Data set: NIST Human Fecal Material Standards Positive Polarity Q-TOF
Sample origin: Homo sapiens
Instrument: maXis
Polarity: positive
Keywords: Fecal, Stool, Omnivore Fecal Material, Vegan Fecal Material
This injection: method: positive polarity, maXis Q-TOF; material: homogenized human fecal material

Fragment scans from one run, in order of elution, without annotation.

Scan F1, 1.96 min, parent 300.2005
116.072 [999]
171.114 [817]
86.096 [777]
136.080 [769]
89.058 [696]
212.127 [649]
184.137 [552]
133.089 [525]
108.083 [494]
130.065 [482]
281.163 [467]
199.091 [435]
154.095 [412]
199.120 [408]
164.086 [373]
230.140 [373]
120.081 [334]
150.065 [299]

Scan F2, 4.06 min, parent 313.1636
313.164 [999]
156.077 [128]
121.066 [87]
95.087 [67]
107.048 [52]
121.101 [52]
133.103 [51]
156.013 [50]
296.236 [48]
81.072 [48]
107.086 [48]
149.057 [47]
105.031 [44]
148.076 [39]

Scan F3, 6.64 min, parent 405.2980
405.299 [999]
403.279 [100]
345.237 [98]
151.076 [68]
337.200 [46]
345.279 [44]
403.220 [44]
319.190 [40]

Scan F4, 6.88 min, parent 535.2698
535.271 [999]
509.291 [220]
510.294 [79]
522.261 [48]
507.276 [33]
533.387 [31]
476.260 [28]
437.271 [24]
508.253 [19]
463.248 [17]
436.262 [15]
523.265 [13]
464.284 [13]
511.293 [13]
520.251 [12]
449.229 [12]
533.348 [11]
477.255 [11]
447.211 [10]
216.077 [10]
462.241 [10]
422.254 [10]

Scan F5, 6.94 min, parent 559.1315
559.131 [999]
557.252 [499]
357.068 [68]
301.209 [62]
513.259 [56]
223.064 [55]
539.245 [50]
287.006 [46]
333.200 [46]
557.375 [43]
225.044 [42]
557.339 [35]
224.070 [34]
225.064 [33]
123.042 [31]
158.967 [28]
238.114 [28]
356.070 [27]
514.262 [27]
137.059 [25]
556.276 [24]
216.922 [23]

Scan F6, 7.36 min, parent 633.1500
633.150 [999]
630.274 [80]
226.953 [54]
631.458 [40]
357.069 [35]
631.276 [34]
301.063 [30]
329.240 [30]
225.042 [24]
158.966 [24]
630.483 [20]
299.060 [19]
223.065 [16]
355.073 [15]
356.068 [15]
73.045 [14]
629.275 [14]
193.083 [13]
631.331 [13]
629.476 [12]
285.012 [11]
358.066 [11]

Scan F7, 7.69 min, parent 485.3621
485.361 [999]
90.978 [71]
482.267 [55]
307.157 [38]
158.963 [37]
483.373 [37]

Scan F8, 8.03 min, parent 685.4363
685.436 [999]
682.994 [79]
682.488 [73]
683.482 [34]
226.952 [17]
216.923 [16]
200.953 [14]
681.807 [12]
683.641 [10]
683.581 [10]
90.977 [9]
158.964 [9]
218.918 [8]
682.147 [8]
682.586 [8]
85.100 [7]
343.209 [7]
683.148 [7]
310.936 [7]
627.527 [6]
625.407 [6]

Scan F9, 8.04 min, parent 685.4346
685.434 [999]
682.492 [35]
682.999 [27]
683.496 [23]
682.131 [14]
226.952 [10]
158.965 [10]
681.802 [8]
683.592 [8]

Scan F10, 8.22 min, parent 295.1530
90.976 [999]
158.966 [278]
179.068 [113]
237.114 [97]
293.135 [66]

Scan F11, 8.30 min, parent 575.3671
475.353 [999]
209.056 [453]
476.356 [324]
575.367 [105]
493.362 [85]
477.358 [70]
210.057 [51]
200.952 [43]
494.368 [40]
164.922 [31]

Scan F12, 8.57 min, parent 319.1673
319.168 [999]
184.889 [145]
213.115 [100]
261.118 [58]
278.142 [58]
237.111 [55]
238.113 [39]
302.140 [37]

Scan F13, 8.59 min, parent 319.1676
319.167 [999]
184.890 [177]
213.114 [158]
278.143 [44]

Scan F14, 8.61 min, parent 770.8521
226.952 [999]
362.926 [235]
158.964 [164]
430.914 [138]
294.938 [67]
90.976 [43]

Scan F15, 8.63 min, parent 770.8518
226.952 [999]
362.927 [175]
158.965 [171]
430.914 [111]
294.938 [47]
227.956 [42]
90.977 [37]
